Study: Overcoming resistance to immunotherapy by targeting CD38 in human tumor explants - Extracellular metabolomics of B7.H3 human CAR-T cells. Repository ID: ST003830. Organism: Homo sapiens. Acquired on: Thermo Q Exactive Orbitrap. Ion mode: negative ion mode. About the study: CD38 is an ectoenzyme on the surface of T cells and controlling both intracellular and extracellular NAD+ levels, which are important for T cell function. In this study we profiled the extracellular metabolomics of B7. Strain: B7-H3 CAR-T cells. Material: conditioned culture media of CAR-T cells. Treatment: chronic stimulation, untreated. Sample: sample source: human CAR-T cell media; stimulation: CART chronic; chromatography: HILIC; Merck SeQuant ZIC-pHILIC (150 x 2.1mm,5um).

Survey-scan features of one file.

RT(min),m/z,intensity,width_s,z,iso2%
9.91,321.141,2.9e5,8,-,-
9.93,186.040,1.8e6,9,-,-
9.93,216.051,1.6e6,13,1,-
9.93,275.040,1.4e6,28,1,-
9.93,246.061,7.4e5,24,-,-
9.93,152.035,3.8e5,15,-,-
9.93,336.898,2.5e5,35,-,-
9.95,189.040,6.6e5,13,-,-
9.95,265.056,6.0e5,22,-,-
9.95,144.006,4.7e5,33,-,-
9.97,301.065,2.3e6,6,1,-
9.97,274.056,7.0e5,24,-,-
9.97,323.047,4.9e5,5,-,-
9.97,271.056,4.7e5,9,-,-
9.97,327.046,4.6e5,15,-,-
9.97,182.009,3.0e5,12,-,-
9.99,300.048,5.0e5,12,1,-
9.99,267.072,4.4e5,14,-,-
9.99,243.062,3.4e5,10,-,-
9.99,257.125,3.2e5,13,-,-
10.01,160.061,1.3e6,12,-,-
10.01,270.988,6.7e5,13,-,-
10.01,254.030,5.3e5,17,-,-
10.01,236.003,3.4e5,12,-,-
10.01,220.082,3.3e5,13,-,-
10.01,335.061,3.1e5,16,-,-
10.03,202.035,2.5e6,12,1,-
10.03,132.041,7.3e5,12,-,-
10.05,175.047,1.4e6,10,-,-
10.05,201.051,5.7e5,10,-,-
10.05,133.027,5.2e5,10,-,-
10.05,232.046,4.4e5,31,-,-
10.05,346.039,4.3e5,12,-,-
10.05,292.059,4.0e5,8,-,-
10.05,442.069,3.7e5,8,-,-
10.05,331.013,2.7e5,8,-,-
10.06,114.019,2.0e6,13,-,-
10.06,411.058,5.9e5,15,-,-
10.06,309.031,4.7e5,9,-,-
10.06,199.024,4.5e5,23,-,-
10.06,330.066,4.3e5,9,-,-
10.06,303.023,4.3e5,9,-,-
10.06,169.986,3.5e5,10,-,-
10.06,433.079,3.2e5,23,-,-
10.06,213.001,2.6e5,12,-,-
10.08,188.056,7.2e5,15,-,-
10.08,224.023,6.1e5,9,-,-
10.08,212.020,4.5e5,14,-,-
10.08,276.036,4.0e5,9,-,-
10.08,338.090,2.9e5,15,-,-
10.08,89.035,2.8e5,10,-,-
10.08,91.022,2.7e5,86,-,-
10.08,477.068,2.6e5,20,-,-
10.08,193.061,2.6e5,15,-,-
10.10,336.074,4.0e5,12,1,-
10.10,335.090,3.5e5,10,-,-
10.10,474.146,3.4e5,13,-,-
10.10,117.036,3.1e5,10,-,-
10.10,214.035,2.7e5,12,-,-
10.12,319.075,2.5e6,9,1,5
10.12,160.025,2.4e6,36,-,-
10.12,171.006,2.2e6,9,1,-
10.12,363.073,1.4e6,17,-,-
10.12,259.056,4.6e5,13,-,-
10.12,102.019,4.4e5,28,-,-
10.12,377.053,3.2e5,17,-,-
10.12,394.067,3.0e5,14,-,-
10.12,333.074,3.0e5,8,-,-
10.12,283.066,2.9e5,20,-,-
10.12,306.063,2.8e5,10,-,-
10.12,474.095,2.6e5,9,-,-
10.14,336.110,2.6e6,9,-,-
10.14,395.063,9.6e5,33,1,-
10.14,229.011,8.5e5,10,-,-
10.14,381.030,3.0e5,18,-,-
10.16,251.051,5.3e5,13,-,-
10.16,275.135,3.1e5,14,-,-
10.18,346.007,1.3e6,16,1,-
10.18,338.021,3.9e5,13,-,-
10.18,243.014,3.5e5,14,-,-
10.18,345.011,3.4e5,16,-,-
10.18,194.905,3.4e5,23,-,-
10.18,291.035,3.2e5,36,-,-
10.18,271.104,2.8e5,14,-,-
10.20,122.024,2.3e6,10,1,-
10.20,256.046,9.9e5,14,1,-
10.20,291.083,5.3e5,21,-,-
10.20,285.095,3.8e5,10,-,-
10.20,165.053,2.6e5,16,-,-
10.22,172.957,2.1e6,67,-,-
10.22,308.098,1.2e6,13,1,-
10.22,112.040,9.4e5,30,-,-
10.22,162.040,7.1e5,29,-,-
10.22,154.947,7.0e5,66,-,-
10.22,267.033,5.6e5,17,-,-
10.22,248.077,4.7e5,13,-,-
10.22,164.063,4.6e5,17,-,-
10.22,329.120,4.2e5,12,-,-
10.22,276.072,3.4e5,14,-,-
10.22,164.062,3.3e5,16,-,-
10.24,351.102,2.2e6,12,1,-
10.24,322.044,2.0e6,15,-,-
10.24,127.999,8.2e5,37,-,-
10.24,279.083,6.0e5,12,-,-
10.24,538.147,2.8e5,8,-,-
10.24,506.172,2.8e5,12,-,-
10.26,202.012,2.7e5,13,-,-
10.26,144.030,2.7e5,14,-,-
10.26,227.019,2.5e5,12,-,-
10.28,268.029,2.4e6,16,-,-
10.28,186.038,2.2e6,15,1,-
10.28,218.030,1.4e6,40,1,-
10.28,208.028,1.2e6,15,-,-
10.28,193.035,4.1e5,10,-,-
10.28,157.014,3.8e5,24,-,-
10.28,190.018,3.8e5,14,-,-
10.28,367.076,2.6e5,12,-,-
10.28,296.086,2.6e5,8,-,-
10.30,253.032,1.4e6,10,-,-
10.30,364.985,4.3e5,14,-,-
10.30,301.067,4.1e5,12,-,-
10.30,109.029,4.0e5,10,-,-
10.30,190.052,3.8e5,17,-,-
10.30,442.962,3.2e5,18,-,-
10.30,371.046,3.2e5,15,-,-
10.30,355.051,2.9e5,24,-,-
10.32,219.050,1.0e6,10,-,-
10.32,378.065,6.7e5,13,-,-
10.32,302.051,3.9e5,48,-,-
10.32,533.134,3.0e5,14,-,-
10.33,382.079,1.7e6,12,1,-
10.33,316.065,4.4e5,14,-,-
10.33,368.062,2.8e5,10,-,-
10.35,347.042,5.9e5,20,-,-
10.35,339.056,5.1e5,14,-,-
10.35,381.083,4.6e5,12,-,-
10.35,396.076,3.1e5,10,-,-
10.35,117.023,2.6e5,8,-,-
10.37,296.037,1.5e6,17,1,9
10.37,196.025,4.4e5,12,-,-
10.37,274.002,3.2e5,15,-,-
10.37,251.003,2.5e5,24,-,-
10.39,168.990,7.5e5,10,-,-
10.39,365.053,6.5e5,22,-,-
10.39,191.009,3.4e5,21,-,-
10.39,189.051,2.7e5,33,-,-
10.41,361.017,2.0e6,9,1,-
10.41,130.022,2.0e6,9,-,-
10.41,341.108,4.1e5,22,-,-
10.41,147.023,3.7e5,14,-,-
10.43,251.017,3.3e5,13,-,-
10.43,117.036,3.2e5,22,-,-
10.45,441.049,7.9e5,12,-,-
10.45,258.038,6.2e5,8,-,-
10.45,505.030,5.6e5,13,-,-
10.45,381.048,5.5e5,18,-,-
10.45,468.958,3.2e5,15,-,-
10.45,250.986,2.9e5,17,-,-
10.45,100.012,2.7e5,15,-,-
10.47,423.039,1.6e6,13,-,-
10.47,76.970,1.5e6,104,-,-
10.47,217.016,1.1e6,16,-,-
10.47,405.028,1.0e6,14,-,-
10.47,198.954,7.7e5,67,-,-
10.47,559.059,4.9e5,8,-,-
10.47,213.001,4.7e5,12,-,-
10.47,116.983,3.5e5,14,-,-
10.47,486.023,2.9e5,10,-,-
10.47,299.038,2.6e5,12,-,-
10.47,366.989,2.5e5,8,-,-
10.47,637.048,2.5e5,7,-,-
10.49,454.088,2.2e6,10,-,-
10.49,294.993,2.0e6,16,1,4
10.49,152.980,1.7e6,14,1,-
10.49,487.020,1.1e6,14,1,-
10.49,343.028,7.8e5,14,1,-
10.49,130.998,6.5e5,21,-,-
10.49,361.038,5.6e5,14,-,-
10.49,520.989,4.2e5,9,-,-
10.49,216.019,3.5e5,16,-,-
10.51,425.002,1.6e6,13,-,-
10.51,245.029,1.2e6,15,1,-
10.51,443.013,8.8e5,13,1,-
10.51,313.003,7.2e5,21,-,-
10.51,363.037,7.2e5,22,-,-
10.51,281.027,5.5e5,14,-,-
10.51,293.996,5.4e5,17,-,-
10.51,446.074,4.2e5,10,-,-
10.51,208.046,3.4e5,14,-,-
10.51,630.199,2.8e5,17,-,-
10.53,71.014,1.8e6,20,-,-
10.53,73.029,1.8e6,28,-,-
10.53,228.051,6.3e5,14,-,-
10.53,502.979,6.2e5,10,1,-
10.53,475.007,3.1e5,7,-,-
10.55,83.014,2.0e6,20,-,-
10.55,191.010,6.5e5,15,-,-
10.55,191.026,5.4e5,16,-,-
10.57,453.025,1.2e6,7,-,-
10.57,501.022,9.5e5,7,-,-
10.57,387.053,8.3e5,7,-,-
10.57,431.043,7.2e5,8,-,-
10.57,239.001,6.8e5,8,-,-
10.57,471.035,6.2e5,7,-,-
10.57,523.004,4.4e5,5,-,-
10.57,117.997,4.3e5,10,-,-
10.57,369.043,4.1e5,5,-,-
10.57,74.007,4.0e5,6,-,-
10.57,233.077,3.5e5,9,-,-
10.57,413.032,3.5e5,8,-,-
10.57,426.005,3.2e5,13,-,-
10.57,173.026,3.1e5,17,-,-
10.57,342.990,2.8e5,6,-,-
10.57,479.039,2.7e5,5,-,-
10.57,129.023,2.6e5,17,-,-
10.58,151.984,2.5e6,9,-,-
10.58,276.972,4.0e5,8,-,-
10.58,294.082,3.6e5,10,-,-
10.58,243.007,3.5e5,7,-,-
10.58,439.029,3.0e5,7,-,-
10.58,258.061,2.9e5,18,-,-
10.58,153.980,2.5e5,9,-,-
10.58,449.053,2.5e5,7,-,-
10.60,75.009,2.0e6,16,-,-
10.60,240.015,9.0e5,9,-,-
10.60,249.026,3.0e5,7,-,-
10.60,374.959,2.9e5,6,-,-
10.60,417.051,2.6e5,10,-,-
10.62,247.030,2.8e6,10,-,-
10.62,358.975,1.3e6,7,-,-
10.62,424.041,1.0e6,5,-,-
10.62,242.030,7.4e5,8,-,-
10.62,330.952,6.3e5,6,-,-
10.62,456.951,6.0e5,5,-,-
10.62,395.027,4.7e5,6,-,-
10.62,399.041,4.3e5,10,-,-
10.62,397.042,4.2e5,12,-,-
10.62,629.698,3.8e5,16,-,-
10.62,230.967,2.7e5,5,-,-
10.64,406.031,2.2e6,6,-,-
10.64,379.032,8.2e5,9,-,-
10.64,175.984,4.3e5,18,-,-
10.64,366.973,3.2e5,5,-,-
10.64,124.007,2.5e5,7,-,-
10.66,394.959,2.1e6,6,-,-
10.66,314.992,7.0e5,7,-,-
10.66,245.006,5.4e5,13,-,-
10.66,393.962,5.2e5,5,-,-
10.66,341.072,4.6e5,14,-,-
10.66,265.056,4.5e5,10,-,-
10.66,434.969,3.8e5,6,-,-
10.66,410.918,3.3e5,12,-,-
10.66,210.007,2.5e5,6,-,-
10.68,296.982,1.8e6,9,-,-
10.68,194.935,1.1e6,10,-,-
10.68,118.951,9.4e5,22,-,-
10.68,304.991,5.4e5,6,-,-
10.68,136.962,4.9e5,22,-,-
10.68,295.985,4.9e5,7,-,-
10.70,229.011,1.2e6,10,-,-
10.70,96.995,7.4e5,12,-,-
10.70,96.964,6.7e5,12,-,-
10.70,554.779,6.1e5,9,-,-
10.70,245.971,4.0e5,6,-,-
10.70,326.988,4.0e5,10,-,-
10.70,176.998,3.0e5,10,-,-
10.70,176.950,2.5e5,9,-,-
10.72,314.879,1.6e6,13,-,-
10.72,140.976,1.4e6,13,-,-
10.72,232.902,7.0e5,17,-,-
10.72,134.943,6.9e5,13,-,-
10.72,330.879,6.6e5,15,-,-
10.72,255.912,6.5e5,10,-,-
10.72,436.827,5.7e5,15,-,-
10.72,256.909,5.0e5,10,-,-
10.72,122.966,4.5e5,12,-,-
10.72,256.917,4.4e5,8,-,-
10.72,139.980,4.1e5,10,-,-
10.72,296.894,3.7e5,15,-,-
10.72,80.963,3.5e5,9,-,-
10.72,426.818,3.5e5,8,-,-
10.72,336.884,3.2e5,10,-,-
10.72,716.765,3.0e5,8,-,-
10.72,280.909,3.0e5,16,-,-
10.72,216.916,2.8e5,12,-,-
10.72,314.891,2.7e5,10,-,-
10.74,132.946,2.2e6,10,-,-
10.74,146.045,1.6e6,19,-,-
10.74,652.756,1.1e6,9,-,-
10.74,412.869,8.5e5,10,-,-
10.74,534.803,7.1e5,20,-,-
10.74,114.019,5.8e5,10,-,-
10.74,300.908,4.7e5,12,-,-
10.74,618.786,4.5e5,9,-,-
10.74,458.852,4.5e5,21,-,-
10.74,117.036,4.2e5,14,-,-
10.74,432.856,4.0e5,10,-,-
10.74,156.936,4.0e5,13,-,-
10.74,260.088,3.8e5,12,-,-
10.74,308.057,3.8e5,15,-,-
10.74,392.904,3.4e5,12,-,-
10.74,101.027,3.0e5,21,-,-
10.74,220.942,2.7e5,10,-,-
10.76,343.102,2.3e6,10,-,-
10.76,510.859,1.4e6,13,-,-
10.76,316.868,1.4e6,10,-,-
10.76,397.889,1.1e6,12,-,-
10.76,732.723,8.2e5,9,-,-
10.76,441.079,7.9e5,9,-,-
10.76,202.932,7.3e5,13,-,-
10.76,175.946,7.2e5,14,-,-
10.76,538.818,7.2e5,8,-,-
10.76,539.055,6.4e5,8,-,-
10.76,634.746,6.0e5,8,-,-
10.76,608.835,5.4e5,14,-,-
10.76,228.027,5.1e5,16,-,-
10.76,401.069,3.9e5,9,-,-
10.76,181.071,3.9e5,10,-,-
10.76,238.899,2.9e5,12,-,-
10.76,274.140,2.7e5,14,-,-
10.76,326.004,2.6e5,9,-,-
10.76,518.818,2.6e5,9,-,-
10.78,96.966,2.7e6,8,-,-
10.78,96.972,2.1e6,12,-,-
10.78,198.917,1.6e6,17,-,-
10.78,172.025,1.4e6,12,-,-
10.78,176.942,1.3e6,10,-,-
10.78,394.846,1.3e6,10,-,-
10.78,496.862,1.1e6,14,-,-
10.78,356.999,9.4e5,14,-,-
10.78,684.833,9.1e5,9,-,-
10.78,474.812,8.3e5,10,-,-
10.78,337.088,7.6e5,23,-,-
10.78,96.943,7.3e5,13,-,-
10.78,428.856,7.0e5,14,-,-
10.78,360.876,6.1e5,10,-,-
10.78,296.869,5.2e5,9,-,-
10.78,246.128,4.9e5,10,-,-
10.78,78.956,4.3e5,8,-,-
10.78,237.902,3.8e5,9,-,-
10.78,572.789,3.8e5,12,-,-
10.78,495.866,3.5e5,15,-,-
10.78,312.092,3.0e5,8,-,-
10.78,166.051,2.5e5,29,-,-
10.80,586.854,1.3e6,13,-,-
10.80,103.003,9.6e5,14,-,-
10.80,86.025,9.2e5,12,-,-
10.80,526.831,3.0e5,13,-,-
10.80,200.943,2.9e5,30,-,-
10.80,706.814,2.6e5,8,-,-
10.82,610.801,2.6e6,15,1,-
10.82,311.037,1.4e6,10,-,-
10.82,131.046,7.6e5,28,-,-
10.82,132.030,7.5e5,30,-,-
10.82,234.913,6.2e5,28,-,-
10.82,371.025,4.5e5,31,-,-
10.82,632.782,4.2e5,21,-,-
10.82,126.019,3.7e5,16,-,-
10.83,143.107,3.2e5,328,-,-
10.85,333.059,1.1e6,13,-,-
10.85,142.014,3.9e5,19,-,-
10.87,221.060,6.5e5,10,-,-
10.87,236.041,5.1e5,10,-,-
10.87,117.036,3.4e5,6,-,-
10.87,362.004,2.5e5,8,-,-
10.89,333.026,2.6e6,8,1,-
10.89,377.016,2.2e6,8,1,-
10.89,282.966,1.9e6,9,-,-
10.89,395.027,1.9e6,8,1,-
10.89,349.021,1.6e6,8,-,-
10.89,274.025,1.6e6,6,-,-
10.89,318.015,1.0e6,7,-,-
10.89,216.051,7.7e5,13,-,-
10.89,159.029,7.1e5,23,-,-
10.89,305.032,5.7e5,7,-,-
10.89,230.990,5.7e5,10,-,-
10.89,376.020,5.6e5,7,-,-
10.89,350.041,5.4e5,7,-,-
10.89,206.030,4.6e5,15,-,-
10.89,394.031,3.9e5,8,-,-
10.89,380.943,3.2e5,9,-,-
10.91,351.037,2.1e6,8,1,-
10.91,461.044,1.7e6,10,1,12
10.91,238.976,1.4e6,9,-,-
10.91,443.034,9.2e5,10,-,-
10.91,215.032,7.8e5,12,-,-
10.91,363.001,7.4e5,7,-,-
10.91,162.049,7.1e5,16,-,-
10.91,135.945,6.4e5,21,-,-
10.91,332.030,6.0e5,8,-,-
10.91,281.970,5.6e5,7,-,-
10.91,532.840,5.3e5,10,-,-
10.91,348.025,3.5e5,8,-,-
10.91,189.004,3.4e5,12,-,-
10.91,237.980,3.2e5,9,-,-
10.91,137.940,2.6e5,12,-,-
10.91,217.029,2.6e5,8,-,-
10.93,321.063,2.0e6,8,1,30
10.93,363.068,2.0e6,14,1,-
10.93,243.062,1.1e6,9,-,-
